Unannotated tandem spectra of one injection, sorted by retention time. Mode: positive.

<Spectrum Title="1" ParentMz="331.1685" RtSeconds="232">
<x>76.0250 123.1173 130.0842 149.0597 157.0988 162.0193 171.0993 188.0903 192.1041 201.2084 212.1360 224.1317 242.1493 251.1436</x>
<height>63.2 70.2 51.8 100.0 53.5 91.2 60.5 59.6 55.3 57.9 61.4 55.3 84.2 56.1</height>
</Spectrum>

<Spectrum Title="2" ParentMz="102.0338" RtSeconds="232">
<x>79.0161 88.0245 90.5259 99.5308</x>
<height>45.5 67.4 59.9 100.0</height>
</Spectrum>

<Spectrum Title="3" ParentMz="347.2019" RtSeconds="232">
<x>151.1635 160.0427 165.1248 174.1001 175.0562 211.0285 244.1922 283.1671 283.2038 288.1497 293.2099 300.9087 311.2141 330.1715</x>
<height>33.3 52.3 32.0 39.2 37.3 27.4 30.7 28.8 33.3 45.8 28.8 28.1 100.0 37.3</height>
</Spectrum>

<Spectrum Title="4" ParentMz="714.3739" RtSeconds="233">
<x>104.1143 184.0739 185.0786 249.0811 258.1097 305.2484 350.1254 538.3284 543.3398 575.2781 583.0427 710.9216 712.3601 714.3748</x>
<height>9.0 80.1 13.6 8.7 9.9 9.0 12.7 9.9 10.1 9.0 10.5 9.6 11.8 100.0</height>
</Spectrum>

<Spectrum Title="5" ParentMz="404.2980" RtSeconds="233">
<x>85.0284 95.0883 165.1579 199.1299 209.1900 217.0809 218.1336 233.9480 255.2057 273.1873 273.2267 291.1133 398.2654 404.2999</x>
<height>11.0 12.1 11.0 12.1 13.7 14.8 13.2 11.4 13.5 12.8 11.9 12.3 13.9 100.0</height>
</Spectrum>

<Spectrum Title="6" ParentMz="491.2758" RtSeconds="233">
<x>91.0544 109.0974 159.1185 177.1104 179.0476 180.0492 218.9536 248.2191 270.1761 279.2267 309.6858 404.8943 431.1639 491.2732</x>
<height>39.7 38.4 41.1 40.4 75.5 46.4 34.4 39.7 53.0 42.4 39.1 36.4 43.0 100.0</height>
</Spectrum>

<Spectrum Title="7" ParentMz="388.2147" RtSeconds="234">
<x>95.9578 105.0686 121.1030 122.0276 149.0938 150.1053 151.0779 167.1078 201.0759 249.1811 259.0941 271.2326 273.2187 388.2104</x>
<height>39.1 39.1 39.1 61.5 49.4 37.8 44.2 44.9 44.2 58.3 37.8 45.5 39.1 100.0</height>
</Spectrum>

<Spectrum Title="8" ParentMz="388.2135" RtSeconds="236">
<x>107.0852 121.0964 122.0280 123.0887 129.0524 149.1013 153.1252 156.0764 165.0916 167.1046 179.1062 234.9861 291.1067 388.2134</x>
<height>100.0 55.7 89.6 66.1 56.5 73.0 55.7 73.9 60.9 80.9 65.2 53.0 57.4 78.3</height>
</Spectrum>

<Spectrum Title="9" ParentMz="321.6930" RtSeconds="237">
<x>83.0856 88.0222 93.0667 116.0187 135.0810 159.0033 162.0236 162.1192 163.0267 179.0522 189.1264 316.1813 320.1456 321.6917</x>
<height>73.5 86.8 62.6 73.5 81.9 62.6 66.3 100.0 65.0 74.7 74.7 78.3 62.6 72.3</height>
</Spectrum>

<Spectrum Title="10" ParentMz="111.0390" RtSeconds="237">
<x>88.0243 97.0280 99.0138 99.9199 102.0354 108.0183</x>
<height>76.3 80.3 90.8 43.4 100.0 69.7</height>
</Spectrum>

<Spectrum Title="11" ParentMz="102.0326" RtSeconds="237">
<x>79.0179 79.0338 88.0235</x>
<height>91.8 100.0 80.8</height>
</Spectrum>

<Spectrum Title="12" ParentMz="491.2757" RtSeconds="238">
<x>76.0221 81.0739 95.0874 135.1171 177.0319 177.1165 179.0488 180.0547 219.1244 227.1298 388.2409 438.2394 452.1986 491.2783</x>
<height>18.0 16.9 18.6 20.8 24.2 17.7 37.7 16.9 27.3 19.4 17.7 20.0 22.5 100.0</height>
</Spectrum>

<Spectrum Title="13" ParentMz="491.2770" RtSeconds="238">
<x>116.0144 118.0143 125.0573 130.0530 153.1252 177.1377 211.1125 217.2057 285.1243 349.2076 402.9650 459.2646 472.1602 491.2703</x>
<height>50.9 35.1 39.2 37.4 40.9 39.2 36.3 46.2 35.7 36.3 35.1 48.5 36.8 100.0</height>
</Spectrum>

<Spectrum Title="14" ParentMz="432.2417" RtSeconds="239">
<x>122.0269 126.0686 135.1147 148.9597 149.1368 153.1263 164.1021 165.0943 193.1196 193.1445 195.1399 259.2064 295.2359 399.2106</x>
<height>100.0 42.6 62.7 57.4 36.7 37.3 36.1 37.9 32.5 32.5 47.3 37.9 42.6 39.6</height>
</Spectrum>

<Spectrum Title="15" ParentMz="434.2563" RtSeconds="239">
<x>105.0046 122.0278 122.0499 135.1136 140.0754 149.1320 153.1278 195.1376 213.1464 277.2232 295.2352 313.2542 432.2443 434.2574</x>
<height>23.5 36.3 26.0 30.6 23.1 23.1 37.0 85.4 34.2 39.5 45.9 23.5 74.0 100.0</height>
</Spectrum>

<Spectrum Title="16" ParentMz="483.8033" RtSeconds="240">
<x>89.0567 101.0598 111.0434 111.0706 133.0853 155.0970 228.1736 239.1489 247.0712 252.1214 323.1762 391.9120 465.1626 481.2271</x>
<height>50.4 49.6 96.5 45.2 100.0 53.9 55.7 55.7 53.9 47.8 54.8 53.9 52.2 52.2</height>
</Spectrum>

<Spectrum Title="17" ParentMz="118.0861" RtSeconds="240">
<x>117.9603 118.0863 118.2390 118.3536</x>
<height>27.3 100.0 17.1 16.1</height>
</Spectrum>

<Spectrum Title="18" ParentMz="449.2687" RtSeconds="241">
<x>105.0758 110.1048 123.1196 145.0589 151.1220 162.0225 179.0484 217.1953 239.1304 414.3333 415.2321 431.2491 447.2523 449.2655</x>
<height>31.4 26.3 31.0 25.1 27.4 39.6 100.0 25.5 30.6 36.1 25.9 28.6 34.9 64.7</height>
</Spectrum>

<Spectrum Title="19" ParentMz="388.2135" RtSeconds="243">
<x>91.0544 107.0837 109.1007 122.0283 123.0358 133.1001 151.1119 169.1230 188.1079 217.1454 249.1877 250.2278 250.3158 267.1947</x>
<height>24.9 32.1 33.6 100.0 27.9 44.9 75.5 47.6 25.7 32.1 59.2 24.9 24.9 25.7</height>
</Spectrum>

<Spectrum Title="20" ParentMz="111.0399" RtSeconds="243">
<x>88.0203 91.0582 97.0280 99.0138</x>
<height>38.1 33.1 100.0 43.9</height>
</Spectrum>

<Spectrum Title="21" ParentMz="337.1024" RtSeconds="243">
<x>101.0578 146.0047 195.1192 210.8871 222.9518 247.1305 271.1541 275.1922 306.1141 321.8944 322.1762 327.6983 335.1207 337.1053</x>
<height>32.2 25.3 27.6 25.9 25.9 27.0 26.4 42.5 36.2 6.3 19.0 9.8 39.1 100.0</height>
</Spectrum>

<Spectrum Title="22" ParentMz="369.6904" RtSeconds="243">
<x>83.0838 93.0686 99.0876 104.1079 107.0906 144.0106 145.0622 165.0916 179.0508 184.0733 194.1153 230.1236 244.0898 285.2265</x>
<height>16.5 29.5 18.4 17.0 18.4 15.4 20.5 20.5 28.1 100.0 16.2 24.9 18.9 15.4</height>
</Spectrum>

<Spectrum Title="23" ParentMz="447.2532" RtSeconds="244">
<x>123.1152 127.1108 144.0249 151.1122 162.0209 164.0333 165.1274 170.1256 179.0500 215.1259 227.1357 244.2078 245.1438 251.2002</x>
<height>100.0 42.5 35.9 35.3 59.1 33.1 38.7 34.8 72.4 47.0 46.4 33.7 35.3 52.5</height>
</Spectrum>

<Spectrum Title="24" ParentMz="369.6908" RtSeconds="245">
<x>104.1081 105.1084 106.0705 119.0965 125.0039 139.1123 179.0484 184.0732 229.1053 234.0332 281.1800 311.1851 318.6852 369.6866</x>
<height>97.9 47.3 39.9 41.9 38.5 44.6 41.2 100.0 39.9 41.2 38.5 39.2 45.9 68.3</height>
</Spectrum>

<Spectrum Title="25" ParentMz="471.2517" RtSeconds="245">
<x>112.0238 118.0833 133.1035 167.1028 177.1191 179.0515 180.0439 275.2020 331.1042 340.9833 357.1415 357.1527 469.2357 471.2516</x>
<height>43.8 38.1 36.1 33.5 35.1 50.5 35.1 53.6 37.1 31.4 46.4 36.6 31.4 100.0</height>
</Spectrum>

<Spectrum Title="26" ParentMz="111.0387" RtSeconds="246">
<x>81.5220 85.5223 87.0068 90.5259 98.5134 99.5109 99.5327 107.5147</x>
<height>52.1 37.0 41.2 43.0 100.0 35.2 40.0 11.5</height>
</Spectrum>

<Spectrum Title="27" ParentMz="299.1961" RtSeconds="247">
<x>99.0455 101.0729 125.8566 129.0633 130.0487 131.0513 147.0771 153.1265 254.1810 281.1302 282.1667 282.9397 294.7404 299.1993</x>
<height>21.6 21.0 17.6 22.9 98.4 14.7 58.3 20.7 15.1 21.6 32.9 15.1 25.1 100.0</height>
</Spectrum>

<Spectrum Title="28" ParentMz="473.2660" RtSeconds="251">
<x>76.0267 137.1009 140.0730 149.1296 162.0208 179.0481 187.1169 195.1391 255.0305 359.1663 391.1567 470.3088 471.3152 473.2690</x>
<height>24.8 21.3 26.7 22.9 32.1 81.9 21.6 31.4 21.3 29.8 21.6 30.8 27.3 100.0</height>
</Spectrum>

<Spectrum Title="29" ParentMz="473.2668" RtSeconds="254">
<x>76.0233 91.0525 95.0835 109.1037 121.1074 145.0623 162.0236 177.1324 179.0477 195.1388 217.1953 269.0469 453.2349 473.2705</x>
<height>16.3 16.3 30.2 17.7 15.5 26.1 24.5 18.2 100.0 26.4 16.6 16.6 14.9 51.9</height>
</Spectrum>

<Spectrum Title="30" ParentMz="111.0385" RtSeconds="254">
<x>74.9283 88.0185 89.0191 96.0085 97.0280 99.0132</x>
<height>49.2 23.1 41.8 47.8 53.0 100.0</height>
</Spectrum>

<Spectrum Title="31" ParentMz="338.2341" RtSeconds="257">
<x>107.0906 109.0995 132.9866 135.1179 139.0678 159.1085 175.1115 203.9473 226.1122 281.0069 289.0143 321.3239 336.2242 338.2362</x>
<height>50.5 65.6 45.2 49.5 68.8 47.3 55.9 97.8 53.8 52.7 45.2 51.6 54.8 100.0</height>
</Spectrum>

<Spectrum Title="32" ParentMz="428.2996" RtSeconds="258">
<x>99.0820 109.0289 127.1130 135.1225 144.1012 151.1122 188.1024 189.1636 205.2012 225.1820 351.2192 370.2173 426.2536 428.2990</x>
<height>12.6 5.5 4.9 5.6 5.8 6.9 6.3 9.0 5.0 9.8 5.1 5.0 6.6 100.0</height>
</Spectrum>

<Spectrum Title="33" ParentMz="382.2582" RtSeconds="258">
<x>85.0266 99.0801 109.0995 121.0985 144.1002 161.1385 184.0747 205.1581 226.2348 272.1009 274.8031 289.1089 306.2809 382.2573</x>
<height>60.8 60.8 56.7 46.4 68.0 78.4 57.7 100.0 64.9 61.9 53.6 52.6 46.4 49.5</height>
</Spectrum>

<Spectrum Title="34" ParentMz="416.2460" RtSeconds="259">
<x>105.0045 107.0854 122.0272 135.1154 149.1316 159.1170 177.1264 195.1363 235.1704 259.2012 277.2167 295.2224 414.2836 416.2470</x>
<height>20.5 24.6 38.2 29.7 18.8 19.6 22.5 28.1 17.4 33.7 28.9 27.3 24.8 100.0</height>
</Spectrum>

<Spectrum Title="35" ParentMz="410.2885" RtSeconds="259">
<x>85.0283 97.0690 105.0738 123.1195 135.1110 143.1055 147.1189 199.1524 255.2082 273.2203 274.2366 401.6886 404.1507 410.2901</x>
<height>12.2 11.3 10.0 11.1 10.6 13.7 9.8 10.2 13.4 12.2 10.2 11.9 11.5 100.0</height>
</Spectrum>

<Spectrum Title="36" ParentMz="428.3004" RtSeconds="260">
<x>99.0811 102.0655 119.0900 145.0238 198.2081 213.0433 225.1757 338.2174 346.0716 359.1626 387.2425 392.1636 395.4774 428.2965</x>
<height>28.1 27.2 31.5 29.6 36.9 30.6 31.5 28.1 27.2 23.3 26.7 23.8 36.4 100.0</height>
</Spectrum>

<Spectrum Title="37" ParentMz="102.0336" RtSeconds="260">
<x>79.0161 84.9588 88.0234 97.0260</x>
<height>25.4 18.1 100.0 6.7</height>
</Spectrum>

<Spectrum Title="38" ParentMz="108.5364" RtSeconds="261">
<x>97.5181 98.5122 100.0550</x>
<height>39.7 100.0 13.2</height>
</Spectrum>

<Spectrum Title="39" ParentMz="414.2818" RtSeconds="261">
<x>142.9370 159.1211 161.1311 179.1401 182.1601 255.2085 273.2193 274.2260 275.2293 277.2156 295.2234 353.1772 353.3954 354.1694</x>
<height>57.7 33.8 41.0 50.4 32.0 100.0 36.0 30.6 49.1 32.4 36.9 78.4 37.4 43.7</height>
</Spectrum>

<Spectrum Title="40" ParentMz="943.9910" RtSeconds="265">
<x>151.0755 175.1009 177.0556 187.1412 323.1367 353.2085 357.1160 362.1526 425.4987 469.2443 714.1270 804.2968 859.4880 943.9953</x>
<height>20.0 19.7 23.9 27.0 18.2 21.8 19.3 17.2 22.1 17.2 18.2 20.7 25.3 100.0</height>
</Spectrum>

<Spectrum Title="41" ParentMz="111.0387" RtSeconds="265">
<x>87.0049 99.0175 105.1329</x>
<height>85.3 100.0 22.9</height>
</Spectrum>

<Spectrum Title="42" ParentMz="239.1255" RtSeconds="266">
<x>105.0351 115.8474 136.0717 149.0592 179.9853 194.9583 223.1240 229.1084 239.1250</x>
<height>18.4 15.5 19.4 19.0 11.6 11.9 22.6 19.0 100.0</height>
</Spectrum>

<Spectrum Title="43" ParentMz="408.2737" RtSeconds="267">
<x>143.1008 165.0916 184.0728 206.8935 225.0613 235.7547 243.1714 248.2318 273.1777 301.2538 319.2534 347.2303 350.8924 408.2692</x>
<height>48.2 42.7 43.6 41.8 45.5 30.0 60.0 59.1 54.5 34.5 35.4 40.0 30.9 100.0</height>
</Spectrum>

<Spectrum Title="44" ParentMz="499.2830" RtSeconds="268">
<x>89.0623 133.1036 145.9759 162.0200 162.0788 162.1522 178.0331 179.0474 190.1365 321.2386 339.2592 460.2279 464.2794 465.2798</x>
<height>33.9 24.5 26.9 53.0 25.8 22.1 22.5 86.9 29.2 23.8 27.5 25.5 100.0 53.4</height>
</Spectrum>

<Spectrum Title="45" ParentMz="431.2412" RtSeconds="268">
<x>75.0109 97.0952 125.0941 158.8053 171.1031 189.1166 227.1291 245.1371 255.2122 273.2205 380.1983 415.2307 416.2352 431.2424</x>
<height>25.5 22.1 43.8 20.7 60.4 23.4 92.8 100.0 62.7 28.3 27.9 44.1 35.2 41.7</height>
</Spectrum>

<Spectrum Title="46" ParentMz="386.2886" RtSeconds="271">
<x>85.0313 95.0874 102.9531 133.1012 141.0889 147.0666 190.1720 226.9570 328.1554 329.1789 368.2828 369.1241 384.2726 386.2929</x>
<height>18.0 15.0 16.0 19.9 16.3 19.9 16.7 16.0 15.7 15.7 22.9 15.4 31.1 100.0</height>
</Spectrum>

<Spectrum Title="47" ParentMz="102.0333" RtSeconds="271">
<x>102.1277</x>
<height>100.0</height>
</Spectrum>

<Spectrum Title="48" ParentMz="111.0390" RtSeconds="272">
<x>79.0153 88.0203 96.0045 99.0158</x>
<height>41.9 31.7 19.4 100.0</height>
</Spectrum>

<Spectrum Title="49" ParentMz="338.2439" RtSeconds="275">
<x>87.0495 110.0779 156.0791 156.0989 229.1567 234.1764 244.8484 253.0851 299.0979 303.1235 316.9986 321.2316 331.2130 338.2424</x>
<height>23.5 24.6 21.2 19.2 16.9 16.9 18.5 20.4 23.1 16.5 26.1 16.5 16.9 100.0</height>
</Spectrum>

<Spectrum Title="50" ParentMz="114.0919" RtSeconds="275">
<x>113.0621 113.7346 114.0921 114.4524</x>
<height>24.4 9.1 100.0 7.0</height>
</Spectrum>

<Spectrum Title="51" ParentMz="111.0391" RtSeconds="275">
<x>88.0223 96.0085 99.0139 103.8750 104.9007 107.8676</x>
<height>28.3 19.4 100.0 18.2 14.7 7.4</height>
</Spectrum>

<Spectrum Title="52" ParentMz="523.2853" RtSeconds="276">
<x>107.0886 121.0637 133.0830 159.0786 162.0203 179.0464 192.1016 206.1137 221.1369 235.1509 247.9345 287.1756 389.1151 523.2820</x>
<height>28.0 33.1 27.5 27.1 27.5 100.0 26.3 23.3 28.0 34.3 36.5 28.0 28.4 54.6</height>
</Spectrum>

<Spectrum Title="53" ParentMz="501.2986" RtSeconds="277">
<x>93.0705 152.1084 162.0196 163.1586 173.1330 179.0477 213.9816 267.2109 269.2327 305.2474 320.1491 323.2593 499.2934 501.2975</x>
<height>13.4 11.3 17.4 11.1 21.2 24.4 11.5 11.7 15.8 31.1 11.1 15.0 19.7 100.0</height>
</Spectrum>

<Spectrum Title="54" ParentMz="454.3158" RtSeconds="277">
<x>85.0248 135.1156 144.1013 145.0478 162.1065 177.0371 179.1062 205.1614 233.1916 257.2129 275.0669 307.0643 413.2575 454.3181</x>
<height>7.4 13.0 12.6 10.1 6.9 8.5 6.8 7.4 17.4 10.0 8.5 9.7 7.4 100.0</height>
</Spectrum>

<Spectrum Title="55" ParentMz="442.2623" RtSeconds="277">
<x>100.0849 141.0700 189.1263 201.1736 207.1376 221.1543 223.1684 224.1734 303.2319 304.2365 321.2406 322.2440 426.2691 442.2627</x>
<height>37.0 44.8 34.4 33.3 45.8 62.0 43.8 35.9 66.2 33.3 74.0 33.9 50.0 100.0</height>
</Spectrum>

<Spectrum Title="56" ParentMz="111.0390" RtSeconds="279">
<x>96.0074 99.0134 99.0890 105.1207 111.0391</x>
<height>100.0 72.6 42.5 37.0 57.5</height>
</Spectrum>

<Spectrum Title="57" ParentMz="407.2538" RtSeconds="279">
<x>85.0248 91.0534 93.0690 99.0807 110.0693 111.0475 139.0491 144.1006 151.1114 162.1217 203.1857 249.1833 263.1579 407.2498</x>
<height>27.5 37.9 31.2 100.0 25.8 25.0 36.7 40.0 37.9 31.7 26.7 32.1 26.2 82.9</height>
</Spectrum>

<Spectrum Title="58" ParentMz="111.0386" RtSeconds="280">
<x>87.0068 88.0241 96.0114 97.0319</x>
<height>72.7 100.0 80.3 84.9</height>
</Spectrum>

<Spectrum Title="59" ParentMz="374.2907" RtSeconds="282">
<x>111.1146 153.1892 162.1294 187.0897 233.0278 244.1334 262.9485 288.9199 301.1262 310.1096 317.2003 358.2367 372.0443 374.2885</x>
<height>28.3 39.1 39.8 50.0 31.9 42.0 27.5 43.5 42.7 59.4 32.6 21.7 43.5 100.0</height>
</Spectrum>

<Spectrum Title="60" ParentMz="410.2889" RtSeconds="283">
<x>87.9850 99.0786 100.0850 107.0872 132.8698 137.0591 147.1167 157.0541 220.9380 287.9678 316.7650 324.2601 337.1146 410.2902</x>
<height>13.3 19.6 13.0 13.3 13.0 11.6 12.6 14.9 11.6 13.0 10.7 11.4 13.9 100.0</height>
</Spectrum>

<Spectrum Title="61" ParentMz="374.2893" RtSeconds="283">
<x>107.0680 109.0996 111.1188 143.1032 144.1062 161.9396 195.1777 208.1336 215.0911 270.2320 346.9601 354.1548 372.2707 374.2917</x>
<height>18.8 17.6 26.0 18.2 16.6 24.8 16.3 18.8 20.4 15.4 20.1 16.6 26.3 100.0</height>
</Spectrum>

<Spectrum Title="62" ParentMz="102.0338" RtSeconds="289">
<x>79.0197 88.0246 91.0355 91.8682 97.0274</x>
<height>39.2 100.0 53.1 46.9 44.8</height>
</Spectrum>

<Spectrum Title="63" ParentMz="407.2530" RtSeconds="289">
<x>113.0636 139.0526 151.1099 156.0716 237.9455 302.1414 303.9444 320.6797 374.2680 385.1920 389.2760 390.1629 405.2550 407.2513</x>
<height>35.7 33.3 9.3 24.0 45.7 24.0 34.9 54.2 36.4 24.8 28.7 20.9 47.3 100.0</height>
</Spectrum>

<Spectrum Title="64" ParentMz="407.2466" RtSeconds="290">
<x>97.0671 121.0396 125.0951 139.0497 149.1029 156.1460 179.0877 239.0843 279.2270 304.9154 326.8964 369.2542 372.2437 405.1867</x>
<height>48.3 39.2 44.2 100.0 52.5 34.2 43.3 36.7 36.7 40.8 35.0 39.2 40.0 35.0</height>
</Spectrum>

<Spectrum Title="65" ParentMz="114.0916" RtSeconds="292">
<x>96.0806 114.0907</x>
<height>12.7 100.0</height>
</Spectrum>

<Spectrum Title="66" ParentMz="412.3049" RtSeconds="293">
<x>82.0254 113.0940 123.0822 145.0527 158.0797 235.0503 246.9526 251.1975 285.2586 315.1572 349.0146 360.2640 410.2929 412.3059</x>
<height>14.5 23.1 12.8 15.5 15.5 12.3 15.0 12.3 14.5 12.5 13.8 13.3 17.7 100.0</height>
</Spectrum>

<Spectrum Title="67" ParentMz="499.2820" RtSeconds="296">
<x>95.0855 99.0812 164.1200 171.1202 177.1114 199.1217 207.1767 233.1644 235.7884 288.1028 396.2556 423.8605 443.2521 499.2797</x>
<height>50.7 44.4 40.3 41.0 45.1 43.8 42.4 50.0 50.0 43.1 45.8 47.2 60.4 100.0</height>
</Spectrum>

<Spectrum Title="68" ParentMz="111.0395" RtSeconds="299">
<x>81.6352 88.0241 97.0280 98.5101 99.0114 99.5150 99.5309</x>
<height>8.7 100.0 13.0 93.5 45.7 35.5 44.9</height>
</Spectrum>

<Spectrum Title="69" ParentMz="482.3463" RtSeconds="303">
<x>85.0268 85.0690 117.0898 147.1139 173.1339 187.0383 203.0658 241.0807 336.1994 338.0426 377.0965 439.9355 471.2326 482.3461</x>
<height>13.0 13.3 13.5 14.9 15.8 16.7 14.9 13.0 14.9 14.2 14.9 13.0 15.3 100.0</height>
</Spectrum>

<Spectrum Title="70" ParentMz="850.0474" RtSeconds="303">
<x>129.0775 175.1013 188.1001 321.9235 381.2694 405.2193 543.9716 567.3586 673.1998 688.1888 777.6475 807.4419 807.9944 850.0512</x>
<height>36.2 37.6 35.6 35.6 35.6 34.2 43.6 42.9 36.9 45.6 38.9 34.9 100.0 37.6</height>
</Spectrum>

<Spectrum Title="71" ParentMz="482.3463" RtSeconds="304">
<x>85.0286 87.0477 101.0599 107.0825 124.0798 140.0702 144.0968 165.1302 172.1230 174.0244 287.2096 325.6759 391.7551 482.3485</x>
<height>15.6 10.4 11.4 12.5 11.5 13.2 12.3 14.0 10.6 10.6 10.8 13.4 10.8 100.0</height>
</Spectrum>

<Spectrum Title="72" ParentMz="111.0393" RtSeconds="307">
<x>74.9766 88.0242 97.0320 98.2243 98.5126 99.5309</x>
<height>8.3 29.3 25.7 13.4 100.0 20.3</height>
</Spectrum>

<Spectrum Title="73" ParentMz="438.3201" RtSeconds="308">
<x>103.0399 107.0433 107.0577 119.0185 121.0987 139.0750 144.0981 165.0918 171.9925 177.1616 277.2184 318.9340 360.4036 438.3230</x>
<height>14.9 16.6 17.3 14.5 14.2 16.1 12.1 13.3 14.2 12.3 14.0 14.0 12.3 100.0</height>
</Spectrum>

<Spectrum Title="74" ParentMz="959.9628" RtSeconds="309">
<x>117.0273 319.1470 366.2541 406.4924 408.2298 484.3679 514.2600 562.0717 565.2244 569.2820 580.0808 628.3401 890.2815 891.2842</x>
<height>69.2 67.7 89.2 66.1 80.0 80.0 92.3 100.0 70.7 83.0 67.7 87.7 70.7 83.0</height>
</Spectrum>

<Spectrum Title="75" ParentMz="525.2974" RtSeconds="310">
<x>100.0830 107.0845 146.1033 157.1040 162.0282 183.1005 227.1479 231.1714 234.1642 273.1319 360.8717 508.1204 511.0014 525.3018</x>
<height>20.5 20.8 20.5 25.6 19.0 21.1 21.7 21.4 19.9 19.9 19.3 19.6 21.4 100.0</height>
</Spectrum>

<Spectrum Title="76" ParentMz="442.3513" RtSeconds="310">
<x>85.0322 90.9767 140.0661 144.0990 148.1166 157.0417 166.1253 242.2022 327.1877 339.1287 381.1255 423.2346 424.3518 442.3525</x>
<height>21.9 16.2 13.9 13.1 13.4 14.2 13.9 12.9 16.5 15.0 13.4 16.5 13.9 100.0</height>
</Spectrum>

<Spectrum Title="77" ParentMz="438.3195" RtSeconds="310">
<x>85.0267 107.0742 132.9821 142.0706 142.9416 161.1311 203.1279 277.2197 309.1827 339.1251 379.2610 408.8767 436.3191 438.3221</x>
<height>13.1 15.1 15.9 16.7 14.0 13.7 16.4 18.9 12.6 14.2 14.0 13.4 14.2 100.0</height>
</Spectrum>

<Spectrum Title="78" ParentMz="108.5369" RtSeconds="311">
<x>95.0099 96.0097 97.0280 107.0289</x>
<height>23.6 100.0 83.3 100.0</height>
</Spectrum>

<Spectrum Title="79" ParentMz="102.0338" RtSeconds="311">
<x>88.0223 89.0398 97.0275 98.0234 100.0372</x>
<height>100.0 6.2 36.0 16.5 21.4</height>
</Spectrum>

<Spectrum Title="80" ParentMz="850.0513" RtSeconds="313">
<x>132.0530 140.0754 154.0935 267.0161 283.1304 298.9843 311.1326 378.2648 521.3392 765.1461 805.2166 807.2317 807.9995 850.0532</x>
<height>49.1 52.5 50.0 50.8 51.7 50.8 100.0 44.1 43.2 43.2 50.0 54.2 85.6 82.2</height>
</Spectrum>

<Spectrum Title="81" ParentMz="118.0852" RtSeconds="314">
<x>118.0860</x>
<height>100.0</height>
</Spectrum>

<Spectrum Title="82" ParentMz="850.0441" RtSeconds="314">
<x>140.0707 171.1618 241.9454 319.1860 327.1768 383.2550 406.1317 447.1317 471.9702 568.0541 580.3344 601.3827 621.1450 807.9979</x>
<height>43.6 37.0 50.9 32.7 35.2 37.6 33.9 33.3 36.4 34.5 33.9 31.5 32.7 100.0</height>
</Spectrum>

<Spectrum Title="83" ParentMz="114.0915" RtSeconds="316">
<x>102.5199 114.0908</x>
<height>3.9 100.0</height>
</Spectrum>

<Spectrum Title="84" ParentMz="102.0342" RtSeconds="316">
<x>79.0161 88.0229 88.0395 97.0289</x>
<height>87.8 100.0 36.6 39.7</height>
</Spectrum>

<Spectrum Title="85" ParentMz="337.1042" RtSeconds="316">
<x>118.9642 165.0303 171.9012 213.8391 223.1002 227.9484 255.2496 297.1069 335.1644 335.1899 335.2154 337.0997</x>
<height>19.5 26.6 51.3 27.9 34.4 28.6 30.5 24.0 52.6 35.1 20.8 100.0</height>
</Spectrum>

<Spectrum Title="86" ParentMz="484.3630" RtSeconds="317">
<x>99.0791 111.0768 130.0661 140.0683 144.0989 192.1565 225.2610 281.2448 304.1659 339.1869 350.8959 354.2217 436.2397 484.3625</x>
<height>16.7 14.3 22.6 19.3 18.2 17.6 15.8 18.8 14.9 17.3 16.7 17.0 18.2 100.0</height>
</Spectrum>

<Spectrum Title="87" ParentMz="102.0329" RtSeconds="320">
<x>79.0162 88.0233 97.0275 97.0411 100.0313</x>
<height>100.0 99.1 49.6 49.6 56.4</height>
</Spectrum>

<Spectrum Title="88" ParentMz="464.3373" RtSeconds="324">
<x>95.0875 105.0718 110.0714 123.8509 131.0862 157.0481 159.1187 189.1292 201.1663 208.0676 268.2715 350.3193 372.9921 464.3421</x>
<height>12.5 16.4 14.0 15.3 11.7 15.1 11.7 12.1 14.5 12.7 13.4 11.7 12.5 100.0</height>
</Spectrum>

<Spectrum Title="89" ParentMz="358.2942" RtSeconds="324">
<x>85.0304 109.0622 148.0803 162.0231 198.1915 231.0656 256.1430 269.0927 293.1625 299.2233 302.8120 323.0620 339.3008 358.2996</x>
<height>33.5 23.0 17.5 17.9 17.1 18.7 20.2 21.8 18.7 18.3 26.9 21.0 24.1 100.0</height>
</Spectrum>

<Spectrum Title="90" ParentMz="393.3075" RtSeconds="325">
<x>110.0687 121.1052 126.0530 131.9753 149.0252 149.1272 156.0766 157.0815 195.1193 269.2687 290.2462 300.0956 325.1435 335.2966</x>
<height>47.8 29.5 40.6 29.5 23.7 22.8 100.0 27.2 24.1 22.8 33.5 33.9 38.4 24.6</height>
</Spectrum>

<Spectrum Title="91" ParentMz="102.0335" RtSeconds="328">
<x>88.0216 97.0280</x>
<height>100.0 49.1</height>
</Spectrum>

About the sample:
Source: Homo sapiens
MS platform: maXis
Method: C18 positive ESI, maXis Q-TOF
Clinical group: healthy
Treatment: no beauty products
Material: skin swab, Armpit
Time: week 1.5
Study: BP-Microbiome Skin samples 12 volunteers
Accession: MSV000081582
